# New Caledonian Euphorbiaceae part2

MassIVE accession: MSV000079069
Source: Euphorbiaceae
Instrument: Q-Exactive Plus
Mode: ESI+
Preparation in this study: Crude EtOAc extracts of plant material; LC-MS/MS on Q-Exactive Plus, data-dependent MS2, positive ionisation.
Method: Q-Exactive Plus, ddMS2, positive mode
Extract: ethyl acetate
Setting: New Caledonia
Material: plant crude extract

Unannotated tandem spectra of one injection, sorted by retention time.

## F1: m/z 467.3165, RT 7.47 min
{"mz": [55.0551,83.0861,95.0860,109.1018,125.0600,139.0757,151.0756,175.1119,189.1639,205.1589,215.1433,217.1587,233.1538,234.1572,339.2323,385.2380,449.3047,467.3114],
 "rel": [0.174,0.247,0.105,0.127,0.136,0.132,0.117,0.319,0.201,0.129,0.438,0.143,1.000,0.104,0.134,0.183,0.144,0.250]}

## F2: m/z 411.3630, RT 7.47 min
{"mz": [69.0706,81.0705,95.0861,107.0860,109.1016,119.0858,121.1015,123.1172,133.1015,135.1170,137.1327,147.1170,149.1326,161.1325,163.1483,175.1482,189.1641,203.1796],
 "rel": [0.426,0.447,1.000,0.428,0.649,0.291,0.468,0.280,0.326,0.463,0.286,0.269,0.357,0.318,0.317,0.384,0.334,0.317]}

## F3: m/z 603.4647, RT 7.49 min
{"mz": [81.0707,95.0861,249.1493,303.2337,319.2277,333.2436,347.2229,361.2385,363.2550,377.2703,413.3065,415.2855,431.3171,549.4318,567.4431,584.4405,585.4534,586.4564],
 "rel": [0.030,0.032,0.113,0.044,0.078,0.129,0.078,0.168,0.040,0.054,0.106,0.052,0.054,0.036,0.120,0.037,1.000,0.217]}

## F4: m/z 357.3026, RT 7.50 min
{"mz": [55.0553,57.0710,67.0553,69.0710,71.0866,81.0710,83.0866,93.0710,95.0866,97.0659,97.1023,107.0866,109.1022,121.1022,123.1179,135.1178,149.1336,247.2435],
 "rel": [0.300,0.379,0.508,0.661,0.311,0.720,0.666,0.360,0.757,0.302,0.517,0.507,0.424,1.000,0.179,0.833,0.367,0.199]}

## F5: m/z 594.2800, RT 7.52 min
{"mz": [431.1871,447.2189,448.2233,460.2274,461.2338,462.2379,473.2387,474.2398,492.2601,493.2613,505.2227,506.2278,533.2581,534.2611,535.2642,564.2398,566.2897,594.2826],
 "rel": [0.034,0.059,0.034,0.153,0.212,0.104,0.033,0.034,0.039,0.039,0.109,0.071,1.000,0.928,0.125,0.043,0.039,0.813]}

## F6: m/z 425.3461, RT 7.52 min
{"mz": [81.0713,95.0870,107.0870,109.1026,119.0870,121.1026,133.1026,135.0820,135.1183,147.1185,161.1343,163.1134,187.1502,201.1658,203.1817,205.1609,217.1974,219.1765],
 "rel": [0.416,0.904,0.588,0.726,0.566,0.654,0.545,1.000,0.468,0.457,0.461,0.650,0.423,0.406,0.602,0.862,0.684,0.397]}

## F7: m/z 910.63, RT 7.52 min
{"mz": [100.1135,101.1167,126.0564,126.0928,146.1188,168.1037,169.1075,182.1558,200.1666,201.1702,210.1510,211.1544,228.1617,229.1651,310.2043,328.2151,329.2188],
 "rel": [0.853,0.064,0.069,0.060,0.010,0.123,0.013,0.029,0.283,0.046,1.000,0.172,0.331,0.056,0.012,0.120,0.033]}

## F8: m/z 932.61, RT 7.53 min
{"mz": [232.1306,350.1937,351.1970,368.2043,477.2932,478.2969,495.3067,577.3462,578.3496,579.3522,595.3561,596.3615,704.4448,705.4487,804.4975,805.5010,806.5025,932.6013],
 "rel": [0.043,0.334,0.068,0.054,0.104,0.040,0.052,1.000,0.435,0.053,0.203,0.083,0.145,0.084,0.321,0.321,0.051,0.931]}

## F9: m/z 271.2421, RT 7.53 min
{"mz": [81.0704,95.0859,105.0702,107.0859,109.1015,119.0858,123.1171,133.1012,137.1325,147.1169,149.1326,161.1326,175.1481,187.1480,189.1637,201.1640,215.1798,271.2419],
 "rel": [0.522,0.450,0.711,0.244,0.389,0.481,0.240,0.268,0.814,0.257,0.308,0.330,0.351,0.224,0.269,0.250,0.314,1.000]}

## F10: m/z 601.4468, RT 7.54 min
{"mz": [81.0709,249.1505,303.2336,319.2291,331.2288,333.2447,347.2240,348.2273,349.2400,359.2235,361.2398,399.2918,400.2949,417.3032,565.4282,583.4395,584.4437,601.4436],
 "rel": [0.087,0.110,0.116,0.208,0.141,0.249,0.708,0.083,0.121,0.130,0.410,1.000,0.130,0.203,0.260,0.907,0.194,0.123]}

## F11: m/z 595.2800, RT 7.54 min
{"mz": [64.0929,448.2209,460.2266,461.2317,462.2381,463.2418,474.2426,488.2542,493.2600,506.2263,507.2328,533.2588,534.2617,535.2646,536.2682,565.2419,566.2941,595.2864],
 "rel": [0.036,0.048,0.056,0.155,0.158,0.042,0.027,0.025,0.035,0.083,0.026,0.086,1.000,0.402,0.027,0.035,0.033,0.361]}

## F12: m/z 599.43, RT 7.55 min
{"mz": [81.0711,93.0709,95.0865,165.0923,249.1499,263.1659,277.1822,301.2169,303.2332,331.2278,347.2236,411.2917,429.3020,563.4132,564.4138,581.4228,582.4271,599.4341],
 "rel": [0.019,0.016,0.016,0.018,0.096,0.054,0.019,0.024,0.053,0.031,0.063,0.020,0.055,0.068,0.017,0.135,0.024,1.000]}

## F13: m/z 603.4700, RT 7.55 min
{"mz": [81.0711,165.0921,263.1664,303.2344,319.2288,333.2453,334.2484,347.2245,348.2288,361.2396,362.2446,399.2933,400.2958,413.3087,567.4452,584.4433,585.4556,586.4587],
 "rel": [0.052,0.066,0.303,0.070,0.082,0.152,0.069,0.089,0.064,0.146,0.066,0.090,0.095,0.073,0.146,0.120,1.000,0.184]}

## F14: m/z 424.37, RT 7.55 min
{"mz": [81.0711,93.0710,95.0868,107.0868,109.1024,119.0868,121.1024,123.1180,133.1025,135.1180,147.1182,149.1338,161.1339,163.1496,175.1498,189.1651,201.1652,203.1812],
 "rel": [0.478,0.289,0.951,0.626,1.000,0.482,0.651,0.402,0.558,0.536,0.471,0.264,0.422,0.295,0.295,0.371,0.281,0.286]}

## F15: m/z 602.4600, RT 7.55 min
{"mz": [81.0711,263.1665,319.2295,331.2301,333.2454,347.2245,348.2283,349.2401,359.2247,361.2405,362.2439,399.2928,400.2960,417.3030,565.4297,583.4407,584.4442,585.4559],
 "rel": [0.155,0.319,0.252,0.137,0.529,0.544,0.151,0.171,0.141,0.530,0.165,0.710,0.307,0.161,0.150,0.645,0.495,1.000]}

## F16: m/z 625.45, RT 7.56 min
{"mz": [81.0712,93.0713,95.0869,107.0869,121.1028,147.1185,203.1818,606.4255,607.4322,625.4498],
 "rel": [0.007,0.011,0.016,0.013,0.006,0.006,0.013,0.036,0.016,1.000]}

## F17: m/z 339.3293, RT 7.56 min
{"mz": [55.0555,57.0712,67.0555,69.0712,71.0868,81.0712,83.0869,85.1025,93.0712,95.0869,97.0662,97.1026,107.0869,109.1026,121.1025,125.0976,135.1183,149.1339],
 "rel": [0.349,1.000,0.277,0.952,0.800,0.645,0.813,0.357,0.304,0.714,0.254,0.623,0.330,0.357,0.438,0.179,0.398,0.262]}

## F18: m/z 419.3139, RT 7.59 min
{"mz": [57.0706,65.8934,69.0706,81.0705,95.0860,107.0861,109.1017,119.0859,121.1014,145.1016,147.1172,149.1326,159.1170,171.1171,173.1329,201.1640,213.1637,419.3158],
 "rel": [0.089,0.091,0.216,0.224,0.263,0.182,0.243,0.192,0.203,0.100,0.106,0.091,0.112,0.097,0.087,0.097,0.216,1.000]}

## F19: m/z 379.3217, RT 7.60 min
{"mz": [55.0551,57.0707,67.0550,69.0706,79.0549,81.0706,83.0862,93.0705,95.0861,97.1018,107.0860,109.1017,121.1016,123.1172,133.1015,135.1172,149.1328,157.1013],
 "rel": [0.427,0.266,0.626,0.856,0.365,1.000,0.745,0.722,0.987,0.562,0.505,0.507,0.904,0.215,0.257,0.508,0.209,0.206]}

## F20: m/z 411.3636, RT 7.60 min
{"mz": [57.0707,69.0706,81.0705,83.0862,93.0705,95.0861,107.0861,109.1017,121.1016,123.1171,133.1015,135.1171,149.1327,163.1485,177.1640,189.1643,191.1070,369.3159],
 "rel": [0.216,0.731,0.557,0.345,0.244,1.000,0.435,0.719,0.528,0.396,0.221,0.390,0.418,0.395,0.428,0.218,0.262,0.336]}

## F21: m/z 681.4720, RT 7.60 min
{"mz": [60.0452,181.0482,203.1052,219.1361,245.1510,246.1596,317.2095,359.2197,360.2235,375.2150,376.2186,377.2305,378.2333,663.4609,664.4651,681.4711],
 "rel": [0.011,0.016,0.005,0.005,0.008,0.009,0.046,0.072,0.011,0.205,0.020,0.277,0.024,0.286,0.060,1.000]}

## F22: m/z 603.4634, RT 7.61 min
{"mz": [95.0864,263.1645,319.2278,333.2434,347.2227,359.2234,361.2385,362.2430,363.2542,377.2699,399.2900,413.3062,415.2858,431.3174,549.4326,567.4425,585.4535,586.4577],
 "rel": [0.034,0.032,0.104,0.172,0.189,0.040,0.239,0.032,0.053,0.077,0.043,0.144,0.067,0.071,0.039,0.132,1.000,0.229]}

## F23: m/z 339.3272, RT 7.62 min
{"mz": [55.0554,57.0711,67.0554,69.0711,71.0867,81.0711,83.0868,85.1023,93.0712,95.0868,97.0659,97.1023,107.0868,109.1024,111.1180,121.1025,135.1181,149.1337],
 "rel": [0.234,1.000,0.225,0.649,0.706,0.477,0.709,0.421,0.201,0.456,0.229,0.560,0.252,0.281,0.223,0.349,0.335,0.265]}

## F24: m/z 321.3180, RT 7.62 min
{"mz": [55.0554,57.0711,67.0554,69.0711,71.0867,81.0711,83.0867,85.1024,93.0711,95.0867,97.1024,107.0867,109.1024,111.1180,121.1024,123.1180,135.1181,149.1337],
 "rel": [0.427,0.468,0.361,1.000,0.285,0.726,0.907,0.135,0.198,0.775,0.782,0.217,0.499,0.254,0.369,0.250,0.303,0.188]}

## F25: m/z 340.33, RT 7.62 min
{"mz": [55.0554,57.0711,67.0555,69.0711,71.0867,81.0711,83.0867,85.1024,93.0711,95.0867,97.0660,97.1024,107.0867,109.1024,111.1180,121.1024,135.1180,149.1337],
 "rel": [0.308,1.000,0.169,0.674,0.689,0.395,0.610,0.391,0.236,0.449,0.198,0.467,0.243,0.271,0.178,0.313,0.309,0.227]}

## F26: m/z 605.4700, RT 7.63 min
{"mz": [95.0868,151.0404,263.1664,264.1697,320.2325,333.2450,334.2485,347.2246,348.2282,361.2401,362.2438,399.2928,400.2962,414.3117,568.4492,569.4536,586.4598,587.4631],
 "rel": [0.057,0.055,0.151,0.122,0.059,0.088,0.130,0.083,0.110,0.092,0.163,0.058,0.117,0.106,0.163,0.076,1.000,0.420]}

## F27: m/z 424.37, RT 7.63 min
{"mz": [69.0711,81.0711,83.0868,95.0868,107.0868,109.1024,119.0867,121.1024,123.1181,133.1024,135.1180,147.1181,149.1338,161.1339,186.1055,189.1653,203.1812,217.1970],
 "rel": [0.411,0.431,0.274,0.944,0.691,1.000,0.497,0.823,0.401,0.625,0.577,0.556,0.332,0.419,0.318,0.337,0.465,0.398]}

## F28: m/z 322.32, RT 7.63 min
{"mz": [55.0554,57.0711,67.0555,69.0711,71.0868,81.0711,83.0868,85.1024,93.0712,95.0868,97.1024,107.0868,109.1024,111.1181,121.1024,123.1180,135.1181,149.1338],
 "rel": [0.411,0.419,0.366,1.000,0.250,0.684,0.804,0.135,0.204,0.767,0.680,0.184,0.464,0.245,0.327,0.217,0.252,0.155]}

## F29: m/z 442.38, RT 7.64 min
{"mz": [69.0712,81.0712,83.0869,95.0869,107.0869,109.1026,119.0869,121.1026,123.1182,133.1026,135.1182,137.1338,147.1182,149.1340,161.1341,163.1497,175.1494,177.1656],
 "rel": [0.288,0.481,0.230,1.000,0.556,0.707,0.301,0.688,0.452,0.415,0.453,0.268,0.301,0.341,0.291,0.329,0.250,0.355]}

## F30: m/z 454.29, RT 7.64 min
{"mz": [57.0712,67.0555,69.0712,71.0868,81.0712,83.0869,95.0869,97.1025,107.0870,109.1026,121.1026,135.1183,149.1340,158.9967,163.1497,173.0126,181.0541,189.0077],
 "rel": [0.595,0.333,0.576,0.407,0.624,0.614,1.000,0.523,0.337,0.677,0.576,0.503,0.408,0.317,0.471,0.331,0.312,0.310]}
